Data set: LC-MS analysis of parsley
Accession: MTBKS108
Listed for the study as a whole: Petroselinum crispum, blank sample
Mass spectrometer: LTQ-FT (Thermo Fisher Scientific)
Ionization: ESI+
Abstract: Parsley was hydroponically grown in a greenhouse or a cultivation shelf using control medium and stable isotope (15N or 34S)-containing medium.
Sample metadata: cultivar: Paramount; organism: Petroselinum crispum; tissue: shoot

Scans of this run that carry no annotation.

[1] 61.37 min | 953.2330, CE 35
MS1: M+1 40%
{340.8838, 30}
{395.9866, 55}
{433.1232, 27}
{449.9687, 22}
{460.2325, 16}
{561.8233, 13}
{565.3324, 66}
{631.3626, 41}
{685.2635, 33}
{694.7676, 19}
{734.2881, 9}
{758.7026, 17}
{778.3350, 55}
{788.2852, 28}
{791.8079, 19}
{796.2499, 29}
{819.3170, 35}
{903.3781, 15}
{910.4625, 12}
{918.5621, 16}
{936.1560, 100}

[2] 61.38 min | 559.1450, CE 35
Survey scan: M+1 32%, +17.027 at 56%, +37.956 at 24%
{197.2529, 24}
{307.1104, 26}
{320.9922, 26}
{358.2230, 25}
{429.1491, 32}
{455.2742, 44}
{465.0995, 31}
{468.7097, 24}
{477.6926, 100}
{478.6998, 41}
{485.2103, 29}
{486.5455, 28}
{488.3580, 27}
{504.9576, 33}
{514.3367, 30}
{515.2930, 30}
{523.0582, 56}
{529.4348, 31}
{540.3636, 76}
{541.3782, 71}
{545.5389, 24}
{549.3881, 51}

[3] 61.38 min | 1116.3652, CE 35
{519.0336, 6}
{582.9631, 6}
{592.3081, 13}
{625.6528, 8}
{634.5828, 5}
{648.0936, 26}
{648.8142, 6}
{654.4357, 7}
{695.9387, 17}
{704.9963, 100}
{712.4302, 4}
{744.9437, 8}
{780.4882, 4}
{809.8038, 5}
{851.0153, 8}
{859.3403, 23}
{860.1985, 12}
{915.3677, 14}
{938.4724, 6}
{953.4536, 6}
{1018.1021, 25}
{1056.2234, 24}

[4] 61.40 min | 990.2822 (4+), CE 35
{775.5480, 23}
{803.9440, 21}
{860.1716, 34}
{861.0264, 27}
{905.9235, 78}
{909.6802, 47}
{910.5956, 42}
{1068.3781, 51}
{1069.1532, 60}
{1069.7637, 79}
{1118.2268, 35}
{1118.9353, 73}
{1119.8022, 24}
{1174.6135, 22}
{1175.4662, 23}
{1202.8242, 28}
{1203.8630, 100}
{1204.8292, 24}
{1240.4010, 26}
{1241.3425, 23}
{1357.9557, 44}
{1358.9445, 40}

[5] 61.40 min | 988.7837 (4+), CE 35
{725.0063, 32}
{774.3716, 15}
{859.3964, 55}
{905.0397, 51}
{908.8599, 59}
{909.5355, 20}
{970.2468, 32}
{1026.3733, 16}
{1067.1167, 72}
{1068.0510, 100}
{1068.7148, 14}
{1069.7329, 18}
{1116.9219, 62}
{1117.6931, 64}
{1173.4103, 32}
{1174.1174, 14}
{1201.7910, 76}
{1202.5333, 39}
{1238.5159, 28}
{1240.6487, 17}
{1356.6689, 42}
{1357.3683, 25}

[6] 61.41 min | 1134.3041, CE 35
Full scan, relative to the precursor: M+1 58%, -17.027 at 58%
{346.2870, 26}
{708.1930, 100}
{860.7297, 43}
{940.1298, 71}
{971.6033, 70}
{1031.9521, 35}
{1081.7351, 35}
{1084.4226, 43}
{1101.3309, 51}
{1103.7549, 79}
{1117.0328, 24}

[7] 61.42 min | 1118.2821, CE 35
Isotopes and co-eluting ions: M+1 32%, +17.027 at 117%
{410.3886, 12}
{510.0453, 31}
{589.4263, 9}
{649.3621, 53}
{661.5665, 39}
{705.2319, 70}
{705.8549, 8}
{749.7139, 9}
{793.1859, 8}
{800.3982, 28}
{851.7385, 15}
{862.1566, 16}
{955.2290, 14}
{956.3335, 12}
{1000.3667, 25}
{1005.2029, 38}
{1019.9589, 100}
{1020.9136, 41}
{1030.6184, 19}
{1057.0959, 17}
{1077.7947, 13}
{1082.3328, 19}

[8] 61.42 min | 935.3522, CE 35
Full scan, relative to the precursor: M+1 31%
{271.1103, 46}
{272.1396, 36}
{310.3699, 3}
{379.3148, 4}
{433.0693, 4}
{434.0651, 8}
{475.3184, 6}
{519.0828, 93}
{520.1455, 100}
{611.9706, 4}
{629.3674, 3}
{651.9811, 5}
{669.4393, 4}
{670.4586, 12}
{688.2439, 7}
{694.4053, 3}
{837.5457, 3}
{850.1966, 3}
{854.9236, 5}
{900.4161, 5}
{903.0328, 3}
{918.2069, 45}

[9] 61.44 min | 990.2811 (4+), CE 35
{775.6146, 26}
{803.3677, 13}
{860.3323, 16}
{860.9666, 26}
{905.8392, 68}
{906.5709, 42}
{909.3809, 25}
{910.1003, 52}
{910.9475, 26}
{1068.0316, 29}
{1068.9203, 100}
{1069.7275, 65}
{1071.3105, 15}
{1117.9457, 44}
{1118.9543, 66}
{1120.2476, 13}
{1175.3108, 23}
{1203.4139, 56}
{1204.3638, 65}
{1240.5177, 17}
{1358.3700, 36}
{1359.3345, 13}

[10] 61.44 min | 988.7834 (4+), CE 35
{774.2820, 21}
{775.1588, 19}
{802.8687, 25}
{859.5104, 41}
{860.3643, 10}
{905.0770, 69}
{909.0038, 32}
{970.2173, 29}
{994.6366, 11}
{1026.5364, 14}
{1067.2192, 100}
{1068.1825, 54}
{1116.7006, 86}
{1117.7388, 47}
{1173.7944, 39}
{1201.7957, 78}
{1202.6262, 34}
{1221.5696, 14}
{1238.3435, 28}
{1239.3381, 23}
{1356.2744, 37}
{1357.4738, 54}

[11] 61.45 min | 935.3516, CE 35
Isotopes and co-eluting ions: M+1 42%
{271.1058, 56}
{272.1039, 27}
{314.1735, 2}
{382.3448, 2}
{433.0638, 6}
{476.0549, 9}
{519.1145, 89}
{520.1137, 100}
{542.9820, 3}
{629.2262, 3}
{651.9534, 4}
{669.7878, 8}
{670.4882, 9}
{674.5613, 2}
{687.3271, 5}
{688.0853, 8}
{918.3460, 31}

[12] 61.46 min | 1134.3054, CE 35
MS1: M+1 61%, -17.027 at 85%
{613.1437, 30}
{655.3361, 17}
{972.7257, 56}
{988.8015, 25}
{1089.4302, 40}
{1098.1515, 11}
{1117.5304, 17}
{1120.9789, 100}

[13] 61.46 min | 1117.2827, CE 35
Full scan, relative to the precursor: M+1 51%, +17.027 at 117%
{535.7488, 29}
{592.3121, 24}
{599.2076, 13}
{601.3099, 19}
{648.9153, 63}
{649.9315, 33}
{650.9374, 10}
{659.3032, 15}
{682.4150, 52}
{696.8663, 13}
{705.4459, 32}
{707.4034, 29}
{755.5007, 13}
{847.6116, 20}
{892.4196, 10}
{956.4192, 13}
{1019.9327, 100}
{1032.6360, 20}
{1056.4304, 21}
{1068.7083, 12}
{1095.6869, 44}
{1100.5712, 15}

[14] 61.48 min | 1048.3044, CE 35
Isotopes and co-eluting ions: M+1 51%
{560.3798, 19}
{582.9365, 16}
{626.4709, 8}
{634.4847, 5}
{676.1368, 14}
{708.8228, 16}
{739.1908, 16}
{740.4930, 9}
{802.7072, 11}
{856.0667, 12}
{868.3657, 10}
{884.1207, 13}
{885.5277, 35}
{886.3069, 20}
{904.1654, 100}
{925.2482, 7}
{937.6555, 18}
{1016.4410, 14}
{1029.4099, 20}

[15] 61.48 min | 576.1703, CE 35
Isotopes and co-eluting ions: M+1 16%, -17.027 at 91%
{271.2281, 14}
{369.1871, 6}
{375.4170, 6}
{394.9987, 100}
{405.4255, 6}
{410.2920, 9}
{436.3033, 5}
{444.0359, 5}
{482.3778, 7}
{494.4750, 54}
{495.4199, 45}
{508.2852, 5}
{510.9940, 7}
{520.4094, 5}
{522.7037, 8}
{532.3271, 5}
{541.0604, 7}
{544.5053, 14}
{546.0016, 13}
{553.0104, 5}
{558.3146, 27}
{559.2047, 5}

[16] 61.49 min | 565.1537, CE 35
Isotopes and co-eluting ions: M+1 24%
{271.1301, 100}
{317.0939, 2}
{403.1667, 3}
{433.0197, 51}
{547.4151, 3}

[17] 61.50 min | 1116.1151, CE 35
{511.4641, 12}
{577.6271, 10}
{634.2996, 19}
{648.3730, 62}
{669.3817, 8}
{681.3376, 9}
{696.3328, 14}
{704.9641, 100}
{705.6869, 9}
{735.9326, 22}
{753.5759, 9}
{754.6171, 12}
{859.4575, 36}
{860.1484, 9}
{886.9286, 9}
{953.4552, 19}
{996.5629, 10}
{1017.9243, 34}
{1025.5747, 9}
{1030.1691, 9}
{1055.9495, 72}
{1071.7676, 12}

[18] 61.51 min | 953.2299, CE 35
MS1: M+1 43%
{274.8563, 23}
{333.2896, 36}
{395.2545, 100}
{408.8412, 30}
{481.3729, 36}
{565.3021, 81}
{607.0515, 52}
{615.5242, 30}
{631.5525, 37}
{658.8912, 30}
{691.5912, 61}
{704.9860, 48}
{760.9189, 32}
{771.0375, 57}
{789.5917, 44}
{795.2446, 100}
{866.7607, 30}
{889.6399, 28}
{906.6801, 27}
{917.6710, 23}
{934.5607, 33}
{935.5132, 47}

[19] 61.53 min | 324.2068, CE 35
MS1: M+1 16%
{212.0972, 3}
{268.1245, 100}

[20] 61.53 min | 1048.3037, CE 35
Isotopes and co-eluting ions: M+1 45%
{472.3537, 36}
{738.6464, 100}
{802.1294, 27}
{819.5604, 43}
{832.3934, 39}
{843.4053, 41}
{867.2002, 23}
{885.4713, 25}
{886.6316, 85}
{922.3746, 23}
{956.2177, 19}
{963.8755, 18}
{972.5781, 59}
{1004.2478, 28}
{1012.2755, 39}
{1029.6104, 98}

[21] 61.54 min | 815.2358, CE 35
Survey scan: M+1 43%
{271.0981, 5}
{519.1854, 4}
{651.0943, 100}
{796.9271, 6}

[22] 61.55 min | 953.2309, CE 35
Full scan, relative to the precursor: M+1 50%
{309.0289, 14}
{312.9718, 30}
{343.2500, 10}
{394.9592, 99}
{417.1891, 8}
{435.3366, 9}
{512.2545, 16}
{523.2385, 46}
{643.1652, 14}
{687.0470, 50}
{691.0657, 9}
{753.3907, 8}
{788.9647, 29}
{806.4363, 10}
{819.1404, 13}
{909.0743, 100}
{917.3238, 14}
{920.7504, 14}
{935.4253, 19}
{936.5312, 30}

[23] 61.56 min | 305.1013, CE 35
{202.9816, 100}

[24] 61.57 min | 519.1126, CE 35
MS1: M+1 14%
{271.1384, 100}
{433.0107, 21}
{475.1562, 4}
{500.9643, 3}

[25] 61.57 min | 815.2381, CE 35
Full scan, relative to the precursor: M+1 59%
{271.1216, 4}
{519.1674, 4}
{651.0890, 100}
{796.5585, 2}
{797.2298, 9}
{797.8750, 3}
{802.3900, 2}

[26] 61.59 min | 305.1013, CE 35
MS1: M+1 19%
{202.9608, 100}

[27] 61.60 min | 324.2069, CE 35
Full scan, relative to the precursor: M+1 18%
{212.1044, 3}
{268.1619, 100}

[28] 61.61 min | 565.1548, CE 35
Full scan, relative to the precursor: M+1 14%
{271.1650, 100}
{317.1286, 2}
{403.1668, 4}
{433.1285, 51}
{484.0272, 4}
{546.5878, 3}
{547.3307, 3}

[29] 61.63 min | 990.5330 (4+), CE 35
{775.3713, 25}
{860.1592, 24}
{860.9696, 37}
{905.2961, 17}
{906.2977, 46}
{910.2386, 54}
{911.0227, 22}
{1068.5178, 39}
{1069.4445, 100}
{1070.1919, 33}
{1070.8368, 22}
{1118.8086, 63}
{1119.7507, 32}
{1175.7200, 27}
{1202.8235, 17}
{1203.9365, 94}
{1204.7205, 45}
{1240.4105, 23}
{1241.4323, 27}
{1253.1694, 17}
{1358.7081, 28}
{1359.4030, 30}

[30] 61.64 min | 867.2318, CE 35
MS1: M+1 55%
{376.0155, 19}
{403.1970, 14}
{450.5458, 21}
{556.2086, 16}
{680.5764, 33}
{705.5057, 63}
{766.5800, 18}
{850.4531, 100}
